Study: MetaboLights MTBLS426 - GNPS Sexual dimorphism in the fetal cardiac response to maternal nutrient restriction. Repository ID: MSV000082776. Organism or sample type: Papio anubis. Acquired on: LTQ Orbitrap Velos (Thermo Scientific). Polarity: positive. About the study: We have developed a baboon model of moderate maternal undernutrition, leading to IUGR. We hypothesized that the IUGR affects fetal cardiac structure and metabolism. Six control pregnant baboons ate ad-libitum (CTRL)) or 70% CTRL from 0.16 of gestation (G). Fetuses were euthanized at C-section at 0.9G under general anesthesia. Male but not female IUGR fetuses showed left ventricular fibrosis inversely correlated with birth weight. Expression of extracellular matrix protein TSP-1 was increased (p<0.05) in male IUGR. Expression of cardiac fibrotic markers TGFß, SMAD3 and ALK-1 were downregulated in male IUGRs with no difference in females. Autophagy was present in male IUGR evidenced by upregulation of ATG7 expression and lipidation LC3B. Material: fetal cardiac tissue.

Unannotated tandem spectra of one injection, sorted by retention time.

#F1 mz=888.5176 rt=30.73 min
870.6484 75
856.6370 11
852.7376 14
829.6810 13
770.5784 20
747.7418 63
734.7095 10
728.4205 7
722.6652 9
712.6094 18
705.7169 8
704.6719 13
703.8093 9
698.6513 9
694.6394 9
680.6278 11
668.5469 81
656.6292 9
643.6326 10
637.5668 8
632.5341 10
629.6000 12
625.6649 9
618.5844 7
600.5421 8
599.6833 14
588.4876 10
581.6081 13
571.5798 13
557.5117 17
545.5433 100
505.5398 9
477.5135 10
465.5133 13
425.4447 14
341.3399 57

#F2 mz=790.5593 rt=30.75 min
772.7146 49
771.8975 3
754.6453 4
690.6142 100
650.5841 26
649.6318 5
605.7244 23
184.0314 21

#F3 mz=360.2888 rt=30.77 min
344.3088 100
343.4151 60
312.3090 77
294.3381 74
284.2913 37
277.2237 15
249.1244 17
242.1379 19
228.1976 43
224.2356 21
223.2108 16
222.2246 14
221.1820 17
218.1785 12
212.1766 12
210.1237 23
209.1679 15
208.2441 13
203.1915 14
202.1487 39
200.2088 14
188.1121 19
187.1672 26
184.1664 12
176.1749 25
174.0619 14
171.1220 17
161.1505 14
150.1687 26
146.0931 13
132.1310 22
124.1029 17
120.0013 17
109.0976 12
93.0746 12
91.0092 21

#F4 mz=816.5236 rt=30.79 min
799.7892 9
798.6931 100
780.6647 15
716.6071 49
676.5883 21
675.6038 26
657.5981 5
548.4391 5
530.4413 6
448.3366 4
425.4103 3
407.2310 4
392.3938 5
307.2190 8
184.0268 17

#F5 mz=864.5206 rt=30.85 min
846.5752 52
830.5305 8
828.6198 9
805.7444 6
723.5829 71
704.4363 17
686.4966 16
675.5457 14
674.4821 10
668.5219 12
657.4901 20
656.5247 10
646.4475 16
632.6136 14
623.5537 6
620.5294 12
614.5134 15
602.4420 46
580.4634 7
577.5638 20
571.5836 18
563.5704 28
545.4489 11
533.4948 25
516.4841 11
515.4692 13
505.4619 16
491.4680 35
489.4720 6
485.4377 15
479.4446 100
477.5020 8
453.4073 8
439.4209 57
395.3726 11
341.3301 76

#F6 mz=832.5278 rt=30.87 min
814.6402 100
800.6292 7
798.6678 74
797.9612 8
796.6343 33
780.6459 15
778.7391 12
774.5883 3
773.6993 3
742.7194 4
732.6662 3
714.5563 4
700.6193 4
696.5004 3
691.6449 38
682.4453 16
676.6386 6
673.6235 55
660.6553 3
657.6754 13
655.6058 18
647.6600 4
639.5774 4
637.6366 3
616.6086 3
591.5853 9
577.5853 6
573.5293 17
562.5370 16
559.6072 8
493.4542 7
439.5063 16
392.3806 4
341.3901 33
315.2711 3
184.0516 11

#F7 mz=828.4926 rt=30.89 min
811.6693 4
810.6686 100
796.7564 15
792.7529 16
785.6359 3
784.3418 6
776.7540 5
769.6691 45
768.7448 3
752.6675 5
751.7123 5
735.6480 5
734.5011 6
730.5887 4
724.6243 8
710.4807 9
698.5029 4
692.6413 7
687.7534 45
686.3074 4
680.5540 45
669.6487 17
651.6125 4
645.6710 5
643.7699 14
627.6608 4
611.5836 15
593.5906 6
588.5128 3
587.4919 4
583.6474 7
569.5925 11
557.5661 41
544.3719 6
313.3575 17
184.0339 21

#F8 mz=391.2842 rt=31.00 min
373.3849 12
293.3289 5
289.2482 4
279.1125 100
278.0952 3
261.1324 35
233.0068 4
166.9375 20
148.9414 83
113.0261 44
71.0350 20

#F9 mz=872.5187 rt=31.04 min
872.5221 9
855.7596 10
854.6891 100
840.7990 16
838.3869 5
836.7983 12
829.7153 7
822.8575 17
820.7915 5
814.7389 5
813.7329 37
812.8782 18
804.7628 5
800.6384 5
754.7375 9
742.6848 4
731.6548 32
724.6666 4
712.6779 9
711.8339 4
700.5453 8
689.7668 6
687.8347 13
682.5477 4
676.6720 4
668.6700 5
660.6311 6
604.4799 8
481.3256 8
463.4210 4
448.4509 5
392.3986 29
371.3689 5
341.4099 5
333.2288 8
184.1064 10

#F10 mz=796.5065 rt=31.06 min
778.6447 100
760.6663 8
753.7021 3
737.6522 16
696.5905 4
655.6327 48
637.6643 4
611.6307 6
556.5007 6
530.4400 5
433.3713 3
407.3100 11
405.3067 3
390.3566 10
184.0032 16

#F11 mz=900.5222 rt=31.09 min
891.3943 9
883.8055 15
882.6947 100
868.6709 34
866.6755 24
864.6963 19
854.7462 11
850.7159 18
848.6154 19
842.6375 10
841.7092 29
840.6594 9
813.5887 11
802.7017 6
800.5869 9
754.5315 7
740.5635 14
738.6260 8
734.7413 6
715.6561 24
697.6814 13
688.4875 7
681.7002 11
672.5776 10
663.6443 6
657.7469 8
644.2710 8
640.5325 30
625.6370 8
616.4612 12
601.5245 10
559.5388 8
505.5141 11
425.4095 14
421.2628 6
341.4058 28

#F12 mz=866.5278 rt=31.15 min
848.6329 100
834.7128 15
830.5996 12
807.6456 26
725.6167 97
706.6503 19
688.6272 13
681.6619 26
676.6061 16
670.5071 12
659.4665 16
658.5958 14
648.5248 22
647.5508 16
616.4194 17
604.5513 38
603.4515 16
579.5715 15
573.5076 21
565.5017 27
535.4124 17
534.4426 13
517.6149 19
507.5664 13
506.4401 16
493.4338 22
492.4603 24
491.5120 12
481.4457 82
480.4586 51
479.4186 30
441.3774 17
440.4495 20
343.2463 17
342.3151 31
341.2765 30

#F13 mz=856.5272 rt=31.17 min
839.4838 4
838.6620 100
824.8271 4
822.6313 29
820.6599 28
813.7006 6
810.5852 3
806.6609 4
804.6172 19
802.7398 5
797.6577 8
795.6017 3
786.6907 3
780.6400 3
779.6018 8
762.6743 4
761.6428 9
715.6289 33
697.6259 25
681.7645 10
679.7723 14
663.7076 16
661.6520 4
657.6113 4
639.6573 9
621.6547 4
583.6000 6
559.6199 5
519.5202 5
516.5355 4
482.4523 3
341.3693 40
310.3521 20
184.0458 11

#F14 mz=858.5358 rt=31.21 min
841.7539 5
840.7137 100
824.7175 26
822.7211 27
808.8574 4
806.7920 9
804.6555 3
800.7449 3
799.7897 6
797.6766 6
740.5903 8
735.8218 4
722.7025 4
717.7188 22
699.6960 19
698.9183 3
683.7906 4
681.7396 7
673.6797 10
665.8181 3
617.5638 6
599.5972 18
574.4446 5
548.5220 5
341.3586 6
184.1220 9

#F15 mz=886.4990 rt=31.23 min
868.7487 27
854.7224 5
852.7866 4
850.7117 6
843.6489 5
827.6136 10
808.6996 4
770.6055 3
745.7805 4
740.5934 6
736.6237 4
726.5646 10
708.5947 9
701.6699 16
697.5452 9
696.6212 6
690.5412 3
683.6005 7
679.5001 4
678.5895 5
669.5430 5
668.4883 100
662.5734 3
654.4885 91
653.4860 4
636.5854 23
626.6065 8
625.5375 10
624.5888 3
611.5167 12
602.5419 13
601.8262 3
599.5178 4
545.4667 4
527.5195 4
475.4338 3

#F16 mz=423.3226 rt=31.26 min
414.9265 19
414.3245 10
406.4311 29
405.3838 100
399.2943 5
381.3685 7
378.4169 4
377.3472 7
372.8337 10
365.2856 13
364.2372 13
363.3809 33
354.4360 5
352.3310 5
349.3128 6
341.3588 6
339.3354 4
337.2946 7
335.3221 10
331.3481 11
327.2663 11
291.2420 11
277.1822 4
257.2212 5
255.2645 6
245.2062 4
205.1863 4
195.1881 10
193.1555 4
181.0702 4
177.2255 10
151.1680 4
143.1588 4
125.0858 5
123.0974 7
115.0444 4

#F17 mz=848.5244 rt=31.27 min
392.2923 24
341.3047 8
297.1335 12
294.3154 16
279.1228 5
267.1227 6
225.1127 4
205.0858 4
187.0751 4
185.0772 5
184.0732 100
181.0858 3
177.0908 4
173.0809 6
163.0753 12
159.0806 5
157.0494 4
149.0596 10
129.0546 18
121.0648 13
107.0490 5
105.0698 3

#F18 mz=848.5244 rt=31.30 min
830.5770 100
816.6899 10
812.6649 9
798.7057 9
789.6454 4
780.6844 9
707.5630 27
702.6205 9
698.5578 7
696.6160 5
689.5640 5
688.5391 24
676.5657 10
670.5013 9
659.5388 5
658.4600 24
652.5566 4
640.4588 5
580.2811 5
571.5392 6
563.5770 5
457.2872 22
439.3401 7
437.1747 6
419.1885 7
392.3051 92
390.2031 7
341.3564 8
311.1928 5
305.2046 6
297.1530 7
294.2716 7
293.1453 4
279.1230 5
267.0700 8
183.9908 6

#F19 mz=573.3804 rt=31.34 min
565.0170 49
556.6570 27
555.7202 100
554.9235 22
551.9362 10
548.3388 9
543.6836 24
538.5911 14
534.6057 14
532.4846 24
522.5518 24
515.6847 15
514.4810 14
513.2701 19
510.5275 9
507.6544 20
501.7735 24
480.8415 17
447.5402 9
434.9164 16
432.7959 15
419.8855 10
416.0907 10
392.4301 10
351.8343 11
342.3809 17
341.4237 71
336.0993 14
297.2918 10
285.2334 9
264.7604 18
233.2698 9
231.1752 10
215.1783 19
202.1570 12
168.1928 9

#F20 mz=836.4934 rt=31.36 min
793.4622 11
777.4730 4
775.4531 4
713.4965 13
695.4847 100
677.4752 15
653.4740 61
607.3926 4
509.1922 4
443.2515 6
411.3086 9
341.3055 5
185.0763 3
184.0731 100
164.0082 6
146.9819 5
125.0004 3
120.9662 5

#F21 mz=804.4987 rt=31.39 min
629.4760 3
621.4880 15
313.2734 11
184.0731 100
146.9818 7

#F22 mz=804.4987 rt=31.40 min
787.6489 10
786.5930 100
785.7548 10
772.6916 22
770.6080 16
768.4781 25
760.6604 7
754.6928 9
752.6104 21
746.7415 7
745.5943 67
744.6168 10
743.5547 8
734.5953 10
706.6941 10
698.5749 7
663.5844 36
658.3561 7
645.6598 7
629.6685 13
627.6092 9
621.6210 14
619.5966 40
611.4950 13
605.7367 7
573.5316 8
534.3734 8
491.4539 6
438.4406 6
437.4919 15
425.3939 9
411.3427 13
367.3683 7
364.2427 11
313.2920 27
183.9976 20

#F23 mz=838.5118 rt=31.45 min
838.5223 5
795.4782 9
779.4839 17
777.4723 4
750.4305 10
732.4243 4
715.5067 4
707.3887 29
697.5000 35
679.4893 10
655.4906 99
627.4211 4
609.4128 13
425.3271 5
413.2335 3
345.2034 3
341.3050 28
339.1958 4
184.0732 100

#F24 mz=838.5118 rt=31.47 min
820.6290 83
804.7665 4
802.7095 19
795.6251 36
794.6913 8
780.6867 7
779.6286 91
778.8578 8
777.5150 11
759.6804 3
750.5543 12
740.5973 4
732.6124 6
715.6018 13
714.6659 3
698.6559 4
697.6093 100
679.7050 18
661.6722 3
655.7042 9
653.7606 23
482.3765 7
464.4744 4
341.3006 14
184.0078 4

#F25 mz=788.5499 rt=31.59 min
770.6311 100
756.5037 7
754.7267 5
752.7222 4
738.6648 4
729.6118 6
711.5568 10
688.5845 9
647.6646 11
638.5452 4
616.4390 3
603.6436 13
548.4371 7
532.3906 3
407.3657 4
364.2750 8
183.9968 84

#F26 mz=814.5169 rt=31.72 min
673.5041 31
655.4935 9
407.2427 5
395.3155 3
389.2321 4
341.3050 22
333.2061 6
315.1956 11
297.1848 6
289.1799 4
217.1224 6
184.0732 100

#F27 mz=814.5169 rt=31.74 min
796.6660 63
795.8577 4
778.6514 21
753.6216 6
673.6515 100
655.6641 16
341.3511 4
184.0049 8

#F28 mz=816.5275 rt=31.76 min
799.5173 3
798.6354 100
782.6249 5
780.6112 22
758.5978 3
757.6086 5
755.6693 4
716.5834 49
676.5759 22
675.6385 40
674.7532 6
657.6497 8
548.3789 4
530.3036 5
407.3312 5
392.3235 6
307.1043 6
183.9989 13

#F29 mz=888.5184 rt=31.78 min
870.7279 100
856.8076 16
852.6675 13
845.7612 16
838.7876 10
829.6901 57
828.7644 13
770.7191 14
764.7343 16
747.6422 82
734.6337 12
724.5553 14
722.6038 13
712.6265 29
703.7982 24
686.6240 13
680.5978 30
670.6671 11
669.4257 10
668.5272 86
656.6270 12
643.7053 19
629.6830 28
628.4895 16
600.6216 12
599.6661 35
581.4816 18
571.6281 21
566.5491 16
557.5864 32
545.5308 91
505.5797 27
465.5246 16
425.4721 40
395.4820 13
341.3373 71

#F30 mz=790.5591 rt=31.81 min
773.6269 6
772.6797 100
771.7473 6
758.6350 9
756.6794 8
755.8314 5
754.7146 6
747.7265 4
740.5526 5
732.7547 5
731.6105 12
730.6969 8
690.6092 77
666.7455 4
650.5814 61
649.6935 22
632.6572 4
618.6371 4
605.6732 83
550.5272 5
536.4257 4
508.4592 4
185.0397 7
183.9872 61

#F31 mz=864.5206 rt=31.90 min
846.5521 96
830.6121 9
828.6292 12
805.6118 28
723.5577 82
704.4351 14
686.5761 9
675.5580 8
674.4104 10
668.5015 9
657.5295 11
656.5549 9
646.4066 15
632.4743 13
626.4329 19
614.4475 15
602.4464 28
591.4393 8
580.4117 19
577.4585 20
573.4414 10
571.4666 13
563.4495 20
562.5003 13
551.4085 10
533.4784 21
529.3881 9
515.3956 14
505.4283 24
491.4245 41
485.3823 37
479.4168 59
453.3732 10
439.3544 100
395.3271 8
341.2932 82

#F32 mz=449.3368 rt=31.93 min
440.5152 4
433.5076 5
431.5218 100
419.5153 22
408.3751 17
407.4593 14
404.3090 3
402.9025 5
391.9442 7
390.4673 15
389.3988 26
387.4658 6
384.7757 5
375.4611 6
335.3716 3
290.3370 5
277.1646 5

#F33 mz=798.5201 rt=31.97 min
780.6509 100
762.7571 11
754.6920 5
739.6553 8
738.6617 7
657.6594 27
639.7328 6
613.7037 4
466.4108 3
407.3384 19
392.3712 11
389.3426 4
184.0453 11

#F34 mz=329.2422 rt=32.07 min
312.3005 28
311.2748 71
305.0261 8
297.2669 17
294.2446 4
291.1734 3
288.2242 5
287.0714 17
273.0330 16
269.2851 10
267.1488 6
255.2416 29
253.0094 100
252.0844 8
251.0900 54
247.0300 16
230.1819 8
229.1069 5
219.2036 5
215.1755 5
213.1054 11
209.0746 9
201.0479 16
199.1488 9
197.1283 21
195.0868 7
187.0901 10
185.1149 5
174.8717 21
173.0963 4
151.1693 9
142.0046 4
127.0010 4
123.1340 17
121.0209 7

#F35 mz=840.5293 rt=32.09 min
823.6817 3
822.6206 100
808.6339 4
806.7039 4
804.6357 22
797.6395 11
796.6300 4
782.6046 6
781.6091 61
780.7925 9
779.6689 5
740.5853 3
717.6222 5
699.5590 49
681.4858 9
657.8049 4
655.7178 19
572.3438 9
554.4942 5
449.3386 4
431.2830 8
392.3871 5
373.1943 3
341.4068 5
183.9721 10

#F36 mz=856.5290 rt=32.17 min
839.6179 4
838.7009 100
824.7031 10
822.6961 29
820.6904 35
813.7441 46
806.6693 6
804.8228 18
802.7486 8
797.6574 17
796.8423 7
795.6682 10
786.7322 20
777.6068 5
768.6089 15
762.7453 4
750.5416 7
738.6345 4
733.7143 7
715.6565 49
708.7134 7
697.6965 25
681.6935 6
679.6717 18
668.6967 6
663.7199 5
657.7451 5
639.6791 14
609.6896 5
583.6362 8
559.5998 10
545.5926 4
506.5699 5
505.5182 7
341.3294 21
184.0584 15

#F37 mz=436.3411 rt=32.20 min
293.3267 7
204.7923 10
188.9485 7
184.0731 40
167.0343 10
149.0233 100
125.0000 39
98.9837 14

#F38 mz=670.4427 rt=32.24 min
652.5772 28
529.5283 18
392.3705 55
279.1893 100
187.0715 4
163.0386 4

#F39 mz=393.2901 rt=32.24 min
393.2957 62
348.2940 5
295.3188 100
294.3153 25
215.8131 4
202.1530 4
175.0282 5
155.0104 19
151.0283 25
150.0268 49
149.0231 66
123.1163 5
121.1027 4
95.9604 4
95.0843 4
90.0577 4

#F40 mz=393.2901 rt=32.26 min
376.3628 16
375.4026 58
361.4413 4
352.3847 15
335.2849 3
333.3550 10
321.3685 4
301.3093 6
291.3407 8
281.1498 87
280.1905 89
279.2803 17
263.1858 10
262.2946 13
239.2020 7
199.2193 5
193.1236 4
169.1615 12
168.0524 11
167.0966 12
155.0445 29
151.0114 44
149.9751 96
148.9475 100
141.1552 6
139.1510 5
114.0507 24
113.1038 23
